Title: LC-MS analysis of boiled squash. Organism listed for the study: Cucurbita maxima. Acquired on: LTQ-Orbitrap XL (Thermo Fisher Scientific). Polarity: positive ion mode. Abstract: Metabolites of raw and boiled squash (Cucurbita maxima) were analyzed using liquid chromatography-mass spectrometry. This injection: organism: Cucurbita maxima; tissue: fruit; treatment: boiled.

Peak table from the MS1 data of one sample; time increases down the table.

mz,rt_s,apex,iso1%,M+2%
410.202,1304,5.0e5,17,-
307.102,1304,3.7e5,15,-
163.060,1304,1.2e5,-,-
415.157,1304,9.8e4,14,-
438.233,1304,7.7e4,21,-
348.129,1304,6.0e4,-,-
667.297,1307,5.7e5,35,6
233.186,1307,4.1e5,12,-
689.279,1307,3.8e5,36,-
170.118,1307,3.8e5,7,-
479.129,1307,2.6e5,25,-
503.191,1307,2.1e5,23,-
561.290,1307,1.7e5,24,-
538.228,1307,1.2e5,-,-
210.110,1307,6.8e4,-,-
486.208,1311,5.2e5,21,-
491.163,1311,1.5e5,-,-
375.165,1311,8.6e4,18,-
514.239,1311,8.0e4,23,-
219.101,1312,1.6e5,-,-
599.263,1312,1.2e5,29,-
473.202,1312,9.9e4,-,-
540.244,1312,9.6e4,37,-
377.134,1316,3.6e5,16,-
1147.573,1316,1.5e5,109,-
1283.596,1316,8.8e4,57,27
367.211,1316,8.4e4,18,-
639.301,1317,3.5e5,33,-
697.304,1317,2.9e5,31,7
331.190,1317,2.4e5,20,-
720.380,1317,1.7e5,37,-
511.254,1317,1.6e5,27,-
1187.585,1317,1.3e5,62,-
495.259,1317,1.1e5,33,-
385.637,1317,7.7e4,44,-
477.248,1317,7.5e4,22,-
603.280,1317,7.4e4,24,-
357.138,1317,6.5e4,31,-
493.243,1317,6.3e4,-,-
305.211,1319,4.8e5,21,-
333.206,1319,4.5e5,21,-
315.195,1319,1.9e5,-,-
535.251,1319,1.6e5,25,-
543.280,1319,1.3e5,-,-
1025.532,1319,8.3e4,-,-
1204.612,1319,7.7e4,70,-
1066.547,1319,7.5e4,155,-
1121.544,1319,7.1e4,67,-
425.217,1319,6.9e4,-,-
478.265,1319,6.5e4,-,-
558.327,1319,6.4e4,-,-
374.232,1319,6.1e4,-,-
748.302,1321,7.4e4,39,-
827.335,1321,6.2e4,41,-
667.297,1324,5.1e5,33,-
689.279,1324,9.5e4,45,-
227.128,1326,1.4e5,-,-
424.217,1326,1.3e5,-,-
235.191,1326,7.9e4,-,-
245.138,1326,6.2e4,-,-
374.144,1328,2.4e5,13,-
319.190,1328,1.9e5,20,-
414.233,1328,1.9e5,-,-
365.196,1328,1.8e5,19,-
527.249,1328,1.7e5,23,-
349.139,1328,1.1e5,-,-
549.230,1328,9.9e4,27,-
347.185,1328,8.8e4,22,-
349.201,1330,4.1e5,22,-
426.233,1331,7.0e4,-,-
378.239,1331,6.3e4,-,-
282.097,1331,6.2e4,-,-
235.175,1333,2.3e5,-,-
235.185,1333,2.3e5,-,-
231.159,1333,9.3e4,14,46
209.149,1333,6.1e4,-,-
1146.754,1334,4.0e5,67,28
307.102,1334,2.4e5,11,-
247.184,1334,1.5e5,-,-
209.158,1334,6.3e4,-,-
817.989,1334,6.0e4,-,-
434.275,1336,5.7e5,22,-
411.199,1336,5.6e5,22,-
799.409,1336,2.3e5,43,-
227.164,1336,1.9e5,12,-
794.454,1336,1.9e5,-,-
389.217,1336,1.7e5,19,-
777.427,1336,8.6e4,-,-
1004.520,1336,8.5e4,80,-
427.173,1336,7.8e4,-,-
234.599,1336,7.7e4,22,-
151.112,1336,6.7e4,-,-
371.206,1336,6.6e4,-,-
422.202,1336,6.3e4,-,-
393.154,1339,2.6e5,24,-
235.175,1339,1.7e5,-,-
324.144,1339,8.4e4,-,-
812.991,1346,7.7e4,-,-
375.165,1348,1.2e5,17,-
554.244,1348,9.4e4,-,-
